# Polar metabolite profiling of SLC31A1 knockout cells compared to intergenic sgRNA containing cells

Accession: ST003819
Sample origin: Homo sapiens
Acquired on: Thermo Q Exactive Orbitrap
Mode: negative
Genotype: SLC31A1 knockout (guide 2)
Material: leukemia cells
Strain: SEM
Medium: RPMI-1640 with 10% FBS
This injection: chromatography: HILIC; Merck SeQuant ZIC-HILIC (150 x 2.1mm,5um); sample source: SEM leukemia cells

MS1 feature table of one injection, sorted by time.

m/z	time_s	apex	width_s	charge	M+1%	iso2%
234.062	521	8.9e5	15	-	-	-
215.033	521	8.2e5	8	-	-	-
164.836	521	6.3e5	6	-	-	-
115.004	521	6.1e5	21	-	-	-
172.958	521	4.6e5	12	-	-	-
183.007	521	3.9e5	15	-	-	-
201.017	521	3.6e5	10	-	-	-
382.063	521	3.5e5	8	-	-	-
217.030	521	3.2e5	7	-	-	-
226.012	521	3.2e5	8	-	-	-
372.971	521	3.1e5	13	-	-	-
172.025	521	2.6e5	10	-	-	-
290.088	521	2.3e5	9	-	-	-
171.030	521	2.2e5	29	-	-	-
196.986	521	2.2e5	12	-	-	-
86.025	521	1.9e5	14	-	-	-
486.036	521	1.9e5	7	-	-	-
365.072	521	1.7e5	14	-	-	-
404.045	521	1.7e5	7	-	-	-
616.088	521	1.6e5	9	-	-	-
487.020	521	1.4e5	7	-	-	-
323.079	521	1.3e5	12	-	-	-
378.970	521	1.2e5	22	-	-	-
345.046	521	1.1e5	20	-	-	-
323.061	523	4.4e5	36	-	-	-
346.059	523	2.8e5	10	-	-	-
167.989	523	2.6e5	30	-	-	-
199.025	523	1.8e5	16	-	-	-
168.836	523	1.4e5	16	-	-	-
203.014	523	1.3e5	7	-	-	-
218.067	523	1.2e5	14	-	-	-
197.977	524	3.5e5	7	-	-	-
142.998	524	2.3e5	15	-	-	-
275.041	524	1.9e5	17	-	-	-
273.061	524	1.6e5	20	-	-	-
391.982	524	1.4e5	8	-	-	-
200.998	524	1.3e5	38	-	-	-
236.105	524	1.2e5	16	-	-	-
237.061	525	1.4e6	17	1	11	-
790.942	525	7.5e5	25	1	37	28
379.032	525	6.5e5	8	-	-	-
305.032	525	4.3e5	20	-	-	-
245.030	525	2.7e5	17	-	-	-
437.074	525	2.6e5	9	-	-	-
429.089	525	2.1e5	8	-	-	-
365.009	525	1.7e5	15	-	-	-
220.054	525	1.5e5	15	-	-	-
151.981	525	1.4e5	24	-	-	-
395.172	525	1.4e5	24	-	-	-
172.830	525	1.4e5	6	-	-	-
82.954	525	1.2e5	6	-	-	-
419.064	525	1.2e5	15	-	-	-
428.933	525	1.2e5	15	-	-	-
273.025	525	1.1e5	12	-	-	-
391.068	525	1.1e5	7	-	-	-
351.038	526	6.7e5	10	-	-	-
371.047	526	4.9e5	8	-	-	-
333.027	526	3.3e5	16	-	-	-
625.951	526	2.5e5	21	1	35	-
409.079	526	2.5e5	13	-	-	-
561.970	526	2.4e5	16	-	-	-
263.041	526	2.3e5	20	-	-	-
127.999	526	2.1e5	21	-	-	-
168.030	526	2.0e5	12	-	-	-
347.062	526	1.9e5	24	-	-	-
154.996	526	1.7e5	7	-	-	-
215.020	526	1.6e5	9	-	-	-
170.833	526	1.6e5	18	-	-	-
379.088	526	1.5e5	21	-	-	-
153.019	526	1.4e5	20	-	-	-
361.022	526	1.2e5	9	-	-	-
359.062	526	1.2e5	21	-	-	-
311.041	526	1.2e5	14	-	-	-
128.007	526	1.2e5	13	-	-	-
323.043	527	4.9e5	10	-	-	-
353.036	527	2.3e5	8	-	-	-
213.040	527	1.9e5	17	-	-	-
114.020	527	1.1e5	16	-	-	-
201.040	528	8.7e5	13	1	14	-
394.938	528	2.8e5	9	-	-	-
125.024	528	2.4e5	12	-	-	-
351.074	528	2.4e5	9	-	-	-
407.064	528	2.2e5	9	-	-	-
155.035	528	2.0e5	14	-	-	-
183.030	528	1.7e5	13	-	-	-
361.078	528	1.5e5	16	-	-	-
325.041	528	1.1e5	10	-	-	-
166.054	530	7.7e5	132	-	-	-
193.816	530	5.4e5	6	-	-	-
255.822	530	5.2e5	6	-	-	-
358.828	530	4.9e5	5	-	-	-
257.819	530	3.7e5	6	-	-	-
305.051	530	3.5e5	12	-	-	-
108.004	530	3.2e5	25	-	-	-
157.014	530	3.2e5	10	-	-	-
341.052	530	2.3e5	12	-	-	-
343.052	530	2.1e5	10	-	-	-
297.912	530	2.0e5	12	-	-	-
350.042	530	1.8e5	13	-	-	-
322.046	530	1.1e5	8	-	-	-
